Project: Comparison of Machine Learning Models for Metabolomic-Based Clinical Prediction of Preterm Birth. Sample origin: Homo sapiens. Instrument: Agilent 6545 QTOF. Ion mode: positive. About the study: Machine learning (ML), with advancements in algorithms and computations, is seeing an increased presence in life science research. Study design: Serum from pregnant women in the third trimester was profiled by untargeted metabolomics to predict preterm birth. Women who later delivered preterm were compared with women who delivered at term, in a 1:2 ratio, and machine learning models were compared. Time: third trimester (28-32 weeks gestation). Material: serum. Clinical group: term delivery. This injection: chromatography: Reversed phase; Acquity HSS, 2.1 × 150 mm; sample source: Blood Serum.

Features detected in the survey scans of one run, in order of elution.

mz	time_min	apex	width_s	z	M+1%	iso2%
274.179	9.13	1.8e3	4	1	22	-
451.803	9.13	1.1e3	12	-	-	-
301.167	9.13	8.9e2	4	-	-	-
335.218	9.14	1.6e3	9	1	22	-
118.122	9.14	1.2e3	130	-	-	-
494.322	9.14	5.8e3	4	1	23	7
432.268	9.14	3.0e3	14	-	-	-
266.639	9.14	1.7e3	5	-	-	-
500.276	9.14	7.8e2	3	-	-	-
516.304	9.15	2.0e3	4	1	27	-
497.270	9.15	1.4e3	4	1	26	-
540.304	9.16	6.2e3	4	1	25	-
278.638	9.16	4.2e3	4	2	28	-
337.161	9.16	1.2e3	6	1	23	-
275.161	9.17	1.4e3	5	-	-	-
303.192	9.17	4.6e3	4	1	15	-
429.790	9.17	1.3e3	12	2	40	-
423.233	9.17	1.2e3	5	1	26	-
259.166	9.17	1.0e3	11	-	-	-
406.242	9.17	9.4e2	10	-	-	-
255.156	9.17	8.2e2	7	-	-	-
335.159	9.18	4.2e3	4	1	18	-
425.213	9.18	2.2e3	4	1	18	-
409.182	9.18	1.5e3	9	-	-	-
279.154	9.18	8.9e2	3	-	-	-
432.769	9.18	1.3e3	14	2	36	-
564.304	9.19	5.1e3	4	1	24	-
290.638	9.19	3.5e3	4	2	29	-
327.212	9.19	1.2e3	5	-	-	-
153.573	9.20	8.8e2	4	-	-	-
470.367	9.21	9.4e2	9	-	-	-
332.278	9.21	1.2e3	4	-	-	-
410.255	9.22	3.3e3	12	2	41	-
122.054	9.22	1.8e3	41	-	-	-
495.189	9.22	1.6e3	4	1	22	-
365.171	9.22	1.4e3	4	1	22	-
534.335	9.22	9.1e2	12	-	-	-
242.116	9.22	2.7e3	3	2	25	-
445.278	9.22	2.7e3	3	1	20	-
191.179	9.22	1.3e3	5	-	-	-
427.267	9.22	1.2e3	4	1	28	-
483.225	9.22	1.0e3	4	-	-	-
797.521	9.22	9.8e2	11	1	53	-
512.215	9.22	8.8e2	4	-	-	-
235.166	9.23	3.2e3	6	-	-	-
249.145	9.23	1.3e3	5	-	-	-
293.207	9.23	2.4e3	4	1	20	-
319.187	9.23	1.3e3	5	1	22	-
407.777	9.24	1.1e3	13	2	51	-
325.175	9.24	9.3e2	9	-	-	-
397.254	9.26	3.4e3	4	1	19	-
511.286	9.27	3.3e3	6	1	25	-
571.354	9.27	1.2e3	13	-	-	-
452.276	9.27	1.0e3	4	1	35	-
593.366	9.27	9.9e2	11	2	56	-
439.229	9.28	6.5e3	4	1	20	-
195.101	9.28	1.3e3	3	-	-	-
186.185	9.28	5.9e3	4	1	11	-
124.087	9.28	1.0e3	42	-	-	-
227.200	9.29	4.0e3	4	1	15	-
388.242	9.29	2.9e3	12	-	-	-
315.155	9.29	5.0e3	4	1	15	-
305.208	9.30	2.4e3	5	1	21	-
317.171	9.30	1.7e3	5	1	20	-
279.098	9.31	3.2e3	4	1	19	-
381.260	9.31	3.0e3	5	1	21	-
753.495	9.31	2.3e3	10	-	-	-
295.188	9.31	1.5e3	4	-	-	-
199.169	9.31	1.1e3	4	-	-	-
239.161	9.31	1.0e3	4	-	-	-
111.116	9.31	9.2e2	4	-	-	-
388.744	9.31	1.2e3	11	2	30	-
148.580	9.31	9.2e2	4	-	-	-
325.197	9.32	5.4e3	4	-	-	-
679.458	9.32	1.1e3	8	-	-	-
274.121	9.33	9.0e2	3	-	-	-
104.106	9.34	1.1e3	5	-	-	-
275.625	9.34	1.0e3	6	2	48	-
274.624	9.34	8.3e2	5	-	-	-
431.296	9.34	5.0e3	7	1	26	-
546.863	9.34	8.2e2	12	2	67	-
387.270	9.35	1.7e3	4	1	28	-
549.341	9.36	1.7e3	13	1	23	-
709.469	9.37	4.1e3	11	1	34	8
365.171	9.37	1.3e3	5	1	24	-
451.228	9.37	8.9e2	8	-	-	-
326.195	9.38	2.8e3	4	-	-	-
366.229	9.38	9.6e2	12	-	-	-
335.160	9.38	4.3e3	3	1	19	-
415.210	9.39	1.9e3	5	1	27	-
549.843	9.39	9.8e2	12	-	-	-
354.228	9.39	8.4e2	4	-	-	-
704.513	9.39	8.8e2	11	1	36	-
329.207	9.40	4.8e3	9	1	16	-
527.830	9.40	1.2e3	13	2	37	-
524.850	9.40	1.1e3	11	-	-	-
353.228	9.40	1.6e3	4	-	-	-
363.214	9.40	8.5e2	6	-	-	-
345.202	9.42	1.0e3	9	-	-	-
483.254	9.42	8.4e2	12	-	-	-
349.197	9.43	6.5e3	4	1	17	-
439.264	9.43	1.1e3	4	-	-	-
439.228	9.43	3.2e3	4	1	21	-
527.328	9.43	2.2e3	13	-	-	-
666.446	9.43	1.6e3	11	-	-	-
309.204	9.43	1.3e3	5	-	-	-
186.185	9.44	2.3e3	4	-	-	-
298.200	9.44	2.2e3	5	1	21	-
291.155	9.45	1.0e3	5	-	-	-
660.487	9.45	1.0e3	10	1	38	-
502.837	9.45	1.4e3	12	-	-	-
91.007	9.45	1.2e3	95	-	-	-
115.963	9.45	1.0e3	100	-	-	-
347.181	9.45	8.6e2	5	-	-	-
505.314	9.46	3.2e3	14	2	46	-
485.144	9.46	2.7e3	4	1	16	-
500.272	9.46	1.0e3	3	-	-	-
69.994	9.47	4.5e3	76	-	-	-
478.291	9.47	3.4e3	3	1	28	-
367.207	9.47	1.6e3	5	-	-	-
665.443	9.47	6.0e3	10	-	-	-
513.244	9.47	1.9e3	5	1	35	-
337.161	9.47	1.4e3	5	1	27	-
281.172	9.47	9.8e2	6	-	-	-
258.623	9.47	9.5e2	3	-	-	-
325.176	9.49	1.2e3	10	-	-	-
483.303	9.49	4.2e3	12	2	46	-
387.269	9.49	1.9e3	6	1	22	-
481.325	9.49	7.9e2	13	-	-	-
323.218	9.50	9.7e2	7	-	-	-
502.291	9.52	1.9e3	4	1	28	-
346.132	9.52	1.6e3	4	-	-	-
480.824	9.52	1.5e3	13	-	-	-
526.291	9.52	1.2e3	4	1	34	-
307.165	9.52	8.0e2	3	-	-	-
370.111	9.52	1.0e3	4	-	-	-
319.224	9.52	9.7e2	12	-	-	-
359.218	9.53	4.3e3	4	1	20	-
317.171	9.53	2.6e3	4	1	17	-
368.114	9.53	1.7e3	4	-	-	-
287.632	9.53	1.4e3	4	2	40	-
604.290	9.53	1.2e3	5	1	40	-
348.129	9.53	9.2e2	3	-	-	-
887.446	9.53	8.3e2	2	1	46	88
288.632	9.53	2.3e3	4	2	37	-
610.307	9.53	2.2e3	3	1	26	-
627.297	9.53	2.0e3	3	1	29	-
539.312	9.53	1.8e3	3	2	58	-
287.129	9.53	1.1e3	4	-	-	-
289.630	9.54	1.1e3	4	2	46	-
104.106	9.54	8.3e2	6	-	-	-
504.304	9.54	4.6e3	3	-	-	-
283.187	9.54	1.1e3	14	-	-	-
482.323	9.55	5.7e3	4	-	-	-
260.638	9.55	1.2e3	4	2	34	-
140.068	9.56	3.4e3	11	-	-	-
568.337	9.56	3.3e3	3	1	25	9
590.319	9.56	2.1e3	3	1	32	-
200.200	9.56	1.3e3	5	-	-	-
209.153	9.56	9.1e2	4	-	-	-
621.417	9.56	6.7e3	10	1	27	-
389.264	9.56	1.3e3	4	-	-	-
357.277	9.57	4.0e3	4	1	21	-
291.646	9.58	4.9e3	4	2	29	-
438.207	9.58	3.8e3	4	1	21	-
461.790	9.58	2.2e3	10	-	-	-
616.461	9.58	1.1e3	12	1	39	-
236.640	9.58	1.0e3	4	-	-	-
622.388	9.58	9.7e2	12	-	-	-
373.197	9.59	4.6e3	5	1	20	-
458.811	9.59	1.9e3	11	2	48	-
391.207	9.59	1.2e3	7	1	27	-
461.289	9.60	4.0e3	11	1	15	-
299.181	9.60	9.4e2	5	-	-	-
365.191	9.60	1.1e3	6	-	-	-
347.160	9.61	9.2e2	3	-	-	-
279.156	9.62	3.3e3	4	-	-	-
91.504	9.62	3.0e3	77	-	-	-
168.578	9.62	2.9e3	4	2	20	-
347.181	9.62	8.7e2	5	-	-	-
70.991	9.63	1.8e3	74	-	-	-
271.136	9.63	1.6e3	5	-	-	-
481.275	9.63	1.6e3	4	1	31	-
257.174	9.63	1.2e3	4	-	-	-
341.126	9.63	1.0e3	4	-	-	-
503.320	9.63	9.7e2	2	-	-	-
189.091	9.64	1.0e3	4	-	-	-
522.255	9.64	9.6e2	3	-	-	-
258.623	9.64	4.2e3	3	2	39	-
547.284	9.64	4.0e3	3	-	-	-
436.798	9.64	1.6e3	7	-	-	-
513.244	9.64	1.5e3	3	1	34	-
311.125	9.64	1.1e3	4	-	-	-
439.276	9.65	3.9e3	7	2	43	-
548.276	9.65	3.3e3	3	1	23	-
485.309	9.65	2.8e3	5	-	-	-
282.623	9.65	1.9e3	3	2	32	-
335.218	9.65	1.8e3	4	1	21	-
367.207	9.65	1.6e3	3	-	-	-
313.096	9.65	1.5e3	4	-	-	-
